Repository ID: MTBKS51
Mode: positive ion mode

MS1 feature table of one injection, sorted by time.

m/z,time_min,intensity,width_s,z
512.416,15.61,9.2e1,14,-
587.519,15.61,7.2e1,5,-
545.473,15.61,6.7e1,5,-
543.454,15.61,6.2e1,6,-
540.437,15.61,5.9e1,3,-
409.352,15.61,4.0e1,6,-
102.091,15.61,3.5e1,8,-
282.278,15.61,3.5e1,14,-
728.594,15.61,3.2e1,3,-
531.374,15.61,3.2e1,6,-
500.518,15.61,3.2e1,11,-
621.629,15.62,5.1e1,6,-
659.525,15.62,4.9e1,8,-
514.533,15.62,4.6e1,5,-
486.379,15.62,3.8e1,5,-
353.294,15.62,3.5e1,5,-
574.529,15.63,1.2e2,28,-
618.595,15.63,1.0e2,19,1
533.481,15.63,8.8e1,9,-
531.463,15.63,8.5e1,6,-
634.631,15.63,8.3e1,8,-
539.537,15.63,7.4e1,9,-
515.419,15.63,7.3e1,9,-
646.625,15.63,6.5e1,17,-
429.324,15.63,5.1e1,3,-
542.450,15.64,9.4e1,4,-
284.913,15.64,8.3e1,25,-
648.626,15.64,6.8e1,5,1
605.578,15.64,6.5e1,7,-
607.603,15.64,6.5e1,6,-
489.339,15.64,5.8e1,5,-
626.565,15.64,5.4e1,5,-
644.497,15.64,5.2e1,9,-
354.290,15.64,4.0e1,6,-
513.523,15.64,3.6e1,5,-
498.402,15.65,1.0e2,6,-
391.297,15.65,5.8e1,4,-
461.384,15.65,5.5e1,7,-
652.680,15.65,5.0e1,5,-
313.236,15.65,4.5e1,7,-
365.292,15.65,4.4e1,3,-
630.471,15.65,3.8e1,10,-
688.520,15.65,3.3e1,3,-
661.651,15.65,3.3e1,4,-
666.596,15.65,3.1e1,5,-
740.671,15.65,3.1e1,3,-
566.556,15.65,1.2e2,4,-
396.336,15.65,9.3e1,11,-
662.653,15.65,6.7e1,9,-
650.663,15.65,6.4e1,5,-
670.601,15.65,5.9e1,3,-
500.423,15.65,4.4e1,10,-
704.694,15.65,3.9e1,7,-
217.105,15.65,3.8e1,13,-
726.629,15.65,3.8e1,4,-
575.411,15.65,3.7e1,6,-
406.338,15.65,3.5e1,4,-
383.330,15.65,3.4e1,5,-
408.360,15.66,6.4e1,10,-
595.598,15.66,5.3e1,6,-
509.475,15.67,9.9e1,4,-
584.503,15.67,9.2e1,4,1
473.373,15.67,7.1e1,18,-
481.453,15.67,6.8e1,14,-
380.337,15.67,6.7e1,7,-
650.649,15.67,6.1e1,6,-
577.414,15.67,4.4e1,5,-
322.296,15.67,3.6e1,16,-
438.381,15.68,1.1e2,7,-
540.548,15.68,1.1e2,19,-
563.527,15.68,9.7e1,6,-
545.471,15.68,7.9e1,6,-
543.452,15.68,6.7e1,4,-
593.571,15.68,6.6e1,10,-
384.354,15.68,5.5e1,5,-
397.343,15.68,5.1e1,4,-
656.608,15.68,4.5e1,4,-
732.563,15.68,3.9e1,5,-
617.591,15.68,3.8e1,2,-
714.571,15.68,3.6e1,5,-
431.337,15.68,3.4e1,5,-
560.516,15.69,1.2e2,41,-
580.578,15.69,1.0e2,5,-
537.512,15.69,1.0e2,10,-
596.609,15.69,7.4e1,6,-
436.382,15.69,6.2e1,7,-
384.349,15.69,5.8e1,5,-
672.532,15.69,5.4e1,5,-
286.911,15.69,4.7e1,15,-
407.340,15.69,4.5e1,8,-
537.517,15.70,1.1e2,7,-
507.467,15.70,9.2e1,2,-
505.453,15.70,7.7e1,5,-
490.434,15.70,7.6e1,8,-
491.431,15.70,6.6e1,7,-
674.653,15.70,6.5e1,6,-
664.663,15.70,5.8e1,10,-
633.605,15.70,5.6e1,3,-
469.450,15.70,5.3e1,3,-
613.525,15.70,5.1e1,6,-
448.387,15.70,4.9e1,6,-
658.515,15.70,1.2e2,16,-
512.517,15.70,9.9e1,13,-
608.609,15.70,9.8e1,19,-
453.409,15.70,6.3e1,6,-
703.556,15.70,5.9e1,10,-
351.271,15.70,5.1e1,13,-
716.553,15.70,4.8e1,4,-
668.604,15.70,4.3e1,7,-
492.451,15.71,1.1e2,10,-
497.478,15.71,7.3e1,4,-
568.580,15.71,7.1e1,9,-
425.372,15.71,6.5e1,5,-
686.541,15.71,4.5e1,6,-
692.710,15.71,3.6e1,6,-
441.364,15.72,9.9e1,6,-
634.624,15.72,9.5e1,29,1
498.503,15.72,8.6e1,35,1
357.266,15.72,7.7e1,10,-
559.489,15.72,7.5e1,11,-
554.452,15.72,5.5e1,7,-
630.477,15.72,5.2e1,3,-
573.478,15.73,1.1e2,4,-
594.594,15.73,1.1e2,15,-
540.554,15.73,1.0e2,4,-
630.594,15.73,7.6e1,7,-
513.417,15.73,6.5e1,4,-
419.329,15.73,4.9e1,14,-
527.536,15.73,4.8e1,5,-
371.276,15.73,4.7e1,4,-
751.525,15.73,4.7e1,15,-
666.676,15.73,4.5e1,4,-
424.366,15.74,1.0e2,16,-
648.642,15.74,8.6e1,13,-
624.627,15.74,8.4e1,4,-
577.547,15.74,8.3e1,17,-
642.565,15.74,7.5e1,6,-
499.405,15.74,6.1e1,7,-
363.289,15.74,5.6e1,4,-
339.344,15.74,4.1e1,4,-
563.535,15.75,1.1e2,11,-
610.629,15.75,7.7e1,8,-
411.358,15.75,6.7e1,17,-
377.312,15.75,5.5e1,4,-
597.496,15.75,5.4e1,8,-
674.501,15.75,4.1e1,8,-
611.624,15.75,3.6e1,3,-
499.500,15.75,3.5e1,4,-
708.502,15.75,3.2e1,7,-
575.534,15.76,8.9e1,29,-
658.641,15.76,5.2e1,3,-
672.634,15.76,4.7e1,4,-
528.550,15.76,3.7e1,7,-
539.421,15.76,3.7e1,4,-
412.381,15.76,3.6e1,11,-
493.450,15.76,8.4e1,33,-
451.386,15.76,6.4e1,4,-
676.659,15.76,6.4e1,6,-
555.573,15.76,4.8e1,7,-
434.368,15.76,4.0e1,6,-
744.566,15.76,3.8e1,6,-
556.462,15.77,1.2e2,24,-
521.482,15.77,1.1e2,30,-
396.340,15.77,9.7e1,4,-
599.520,15.77,6.9e1,6,-
532.488,15.78,1.1e2,3,-
558.491,15.78,9.7e1,3,-
504.448,15.78,8.5e1,6,-
596.601,15.78,8.5e1,7,-
422.370,15.78,6.6e1,14,-
623.623,15.78,5.8e1,7,-
407.342,15.78,5.1e1,3,-
460.380,15.78,4.9e1,8,-
444.339,15.78,3.9e1,8,-
486.393,15.78,3.7e1,5,-
704.527,15.78,3.4e1,4,-
547.501,15.79,8.5e1,7,-
634.629,15.79,8.2e1,4,-
468.452,15.79,7.8e1,4,-
513.517,15.79,5.2e1,6,-
336.300,15.79,5.2e1,7,-
688.671,15.79,4.7e1,3,-
678.262,15.79,3.9e1,9,-
704.690,15.79,3.6e1,5,-
594.589,15.80,1.3e2,7,-
584.498,15.80,1.2e2,11,-
518.470,15.80,1.0e2,27,-
141.986,15.80,9.0e1,8,-
477.415,15.80,8.0e1,13,-
443.335,15.80,7.8e1,11,-
411.362,15.80,6.9e1,6,-
674.660,15.80,6.1e1,6,-
488.412,15.80,5.9e1,4,-
658.633,15.80,4.8e1,4,-
469.341,15.80,4.5e1,4,-
686.196,15.80,3.9e1,9,-
286.907,15.80,3.7e1,5,-
485.478,15.80,3.4e1,4,-
542.448,15.81,1.1e2,4,-
598.517,15.81,9.4e1,9,-
182.965,15.81,9.2e1,19,-
491.434,15.81,6.9e1,4,-
559.498,15.81,6.8e1,6,-
402.294,15.81,3.8e1,10,-
384.354,15.81,3.3e1,4,-
518.461,15.82,1.1e2,4,-
577.540,15.82,1.0e2,6,-
525.518,15.82,9.5e1,11,-
479.428,15.82,9.3e1,14,-
497.479,15.82,9.2e1,5,-
545.475,15.82,8.6e1,5,-
636.641,15.82,8.1e1,8,-
449.374,15.82,8.0e1,7,-
462.394,15.82,6.8e1,21,-
643.574,15.82,6.4e1,5,-
397.348,15.82,5.5e1,9,-
790.593,15.82,5.3e1,23,-
514.436,15.82,5.1e1,3,-
701.600,15.82,5.0e1,6,-
434.360,15.82,4.3e1,4,-
682.625,15.82,4.3e1,6,-
341.275,15.82,4.3e1,6,-
486.384,15.82,4.3e1,9,-
677.683,15.82,4.0e1,4,-
569.590,15.82,4.0e1,5,-
453.785,15.82,3.7e1,5,-
540.547,15.82,1.2e2,26,-
449.381,15.82,7.6e1,21,-
581.572,15.82,6.6e1,8,-
313.242,15.82,6.4e1,24,-
397.341,15.82,6.2e1,6,-
554.443,15.82,5.8e1,5,-
457.354,15.82,5.4e1,11,-
408.363,15.82,5.2e1,6,-
728.609,15.82,4.4e1,3,-
747.579,15.82,4.3e1,10,-
630.469,15.82,4.2e1,3,-
431.333,15.82,4.0e1,4,-
758.590,15.82,3.3e1,4,-
535.499,15.83,1.3e2,10,-
523.491,15.83,1.2e2,38,-
551.537,15.83,1.0e2,8,-
539.531,15.83,9.8e1,16,-
533.485,15.83,9.0e1,11,-
547.506,15.83,8.2e1,3,-
473.364,15.83,8.0e1,5,-
593.572,15.83,7.8e1,6,-
637.618,15.83,7.3e1,5,-
619.589,15.83,7.3e1,8,-
515.419,15.83,6.7e1,10,-
377.307,15.83,6.5e1,8,-
502.428,15.83,5.8e1,2,-
556.575,15.83,4.5e1,4,-
351.274,15.83,4.4e1,6,-
354.196,15.83,4.2e1,7,-
625.520,15.83,4.1e1,5,-
141.958,15.83,3.6e1,4,-
608.601,15.84,1.1e2,9,-
526.537,15.84,1.1e2,6,-
366.320,15.84,9.7e1,8,-
435.367,15.84,8.7e1,27,-
379.308,15.84,8.7e1,14,-
499.396,15.84,8.1e1,12,-
662.651,15.84,7.7e1,4,-
459.356,15.84,7.4e1,6,-
501.410,15.84,7.2e1,4,-
439.383,15.84,6.7e1,5,-
540.439,15.84,6.4e1,5,-
672.646,15.84,6.3e1,5,-
582.487,15.84,5.7e1,11,-
623.636,15.84,5.6e1,10,-
597.631,15.84,3.5e1,4,-
664.470,15.84,3.2e1,4,-
556.452,15.85,1.2e2,10,-
445.331,15.85,1.1e2,4,-
618.591,15.85,1.0e2,7,-
612.524,15.85,9.5e1,12,-
397.219,15.85,8.3e1,8,-
481.440,15.85,8.3e1,5,-
503.429,15.85,8.2e1,12,-
478.439,15.85,7.1e1,4,-
471.362,15.85,6.3e1,19,-
541.442,15.85,5.9e1,15,-
664.681,15.85,5.8e1,5,-
409.355,15.85,5.8e1,14,-
638.658,15.85,5.5e1,3,-
704.704,15.85,3.8e1,5,-
687.203,15.85,3.5e1,6,-
702.543,15.86,1.0e2,29,-
549.518,15.86,9.9e1,8,-
558.490,15.86,9.6e1,19,-
646.621,15.86,9.3e1,36,-
436.381,15.86,8.2e1,7,-
491.426,15.86,8.2e1,4,-
517.440,15.86,8.2e1,4,-
605.577,15.86,7.7e1,4,-
516.444,15.86,7.0e1,13,-
476.420,15.86,6.6e1,10,-
627.548,15.86,6.0e1,8,-
676.668,15.86,5.7e1,13,-
102.091,15.86,4.2e1,6,-
352.299,15.86,4.2e1,5,-
322.295,15.86,4.1e1,14,-
355.293,15.86,4.0e1,6,-
697.617,15.86,3.4e1,3,-
532.480,15.87,1.2e2,5,-
568.571,15.87,1.1e2,4,-
526.530,15.87,1.0e2,6,-
519.457,15.87,9.3e1,4,-
439.394,15.87,7.1e1,14,-
555.563,15.87,6.0e1,17,-
471.369,15.87,4.9e1,3,-
393.318,15.87,4.8e1,3,-
474.392,15.87,4.7e1,3,-
336.293,15.87,4.6e1,3,-
407.931,15.87,3.9e1,4,-
565.546,15.88,1.1e2,31,-
498.502,15.88,9.8e1,26,1
557.460,15.88,9.3e1,11,-
464.413,15.88,8.4e1,16,-
273.170,15.88,6.0e1,25,-
712.643,15.88,4.3e1,3,-
683.603,15.88,4.1e1,5,-
249.185,15.88,3.5e1,4,-
537.510,15.88,1.0e2,8,-
499.407,15.88,8.8e1,3,-
582.594,15.88,8.3e1,18,-
540.450,15.88,7.9e1,8,-
575.427,15.88,5.5e1,8,-
365.289,15.88,5.4e1,11,-
367.311,15.88,4.9e1,4,-
145.960,15.88,4.7e1,8,-
497.377,15.88,3.8e1,4,-
442.439,15.88,3.5e1,11,-
512.414,15.89,1.2e2,19,-
357.262,15.89,9.5e1,18,-
411.354,15.89,7.1e1,4,-
715.623,15.89,4.4e1,4,-
528.554,15.89,3.8e1,5,-
666.707,15.89,3.4e1,3,-
195.125,15.89,3.3e1,10,-
458.466,15.89,3.1e1,7,-
512.515,15.90,1.1e2,6,1
568.582,15.90,9.8e1,9,-
630.590,15.90,9.5e1,5,-
533.472,15.90,9.2e1,3,-
601.523,15.90,9.0e1,3,-
366.317,15.90,8.9e1,5,-
543.439,15.90,8.7e1,7,-
589.547,15.90,7.7e1,4,-
616.464,15.90,7.5e1,7,-
684.623,15.90,4.9e1,4,-
542.565,15.90,3.9e1,4,-
591.558,15.91,8.7e1,22,-
363.268,15.91,7.0e1,8,-
397.339,15.91,5.8e1,6,-
686.549,15.91,5.7e1,7,-
419.333,15.91,5.3e1,8,-
657.575,15.91,5.0e1,3,-
730.569,15.91,3.8e1,10,-
511.497,15.92,9.0e1,14,-
596.609,15.92,8.0e1,8,-
621.618,15.92,5.8e1,4,-
701.581,15.92,5.5e1,3,-
367.318,15.92,5.0e1,5,-
637.642,15.92,4.9e1,10,-
549.508,15.93,1.1e2,10,-
537.507,15.93,1.1e2,4,-
423.357,15.93,1.0e2,14,-
513.422,15.93,8.1e1,9,-
698.611,15.93,6.5e1,3,-
338.344,15.93,6.2e1,8,-
368.304,15.93,5.2e1,6,-
341.284,15.93,3.9e1,10,-
497.484,15.94,8.2e1,8,-
453.403,15.94,8.1e1,15,-
648.632,15.94,7.9e1,13,-
607.601,15.94,6.5e1,17,-
568.465,15.94,6.3e1,3,-
674.655,15.94,5.9e1,6,-
624.543,15.94,5.0e1,4,-
577.403,15.94,4.8e1,6,-
760.585,15.94,3.7e1,12,-
927.242,15.94,3.2e1,10,-
598.514,15.94,9.6e1,7,-
476.410,15.94,8.2e1,10,-
585.504,15.94,7.7e1,7,-
516.436,15.94,7.1e1,5,-
672.541,15.94,5.9e1,3,-
663.660,15.94,5.1e1,4,-
663.466,15.94,4.9e1,9,-
455.430,15.94,3.9e1,4,-
684.214,15.94,3.7e1,8,-
602.566,15.95,1.1e2,4,-
644.610,15.95,7.2e1,13,-
597.506,15.95,6.9e1,7,-
470.456,15.95,6.6e1,7,-
354.287,15.95,5.1e1,3,-
581.493,15.95,4.8e1,7,-
383.318,15.95,4.5e1,5,-
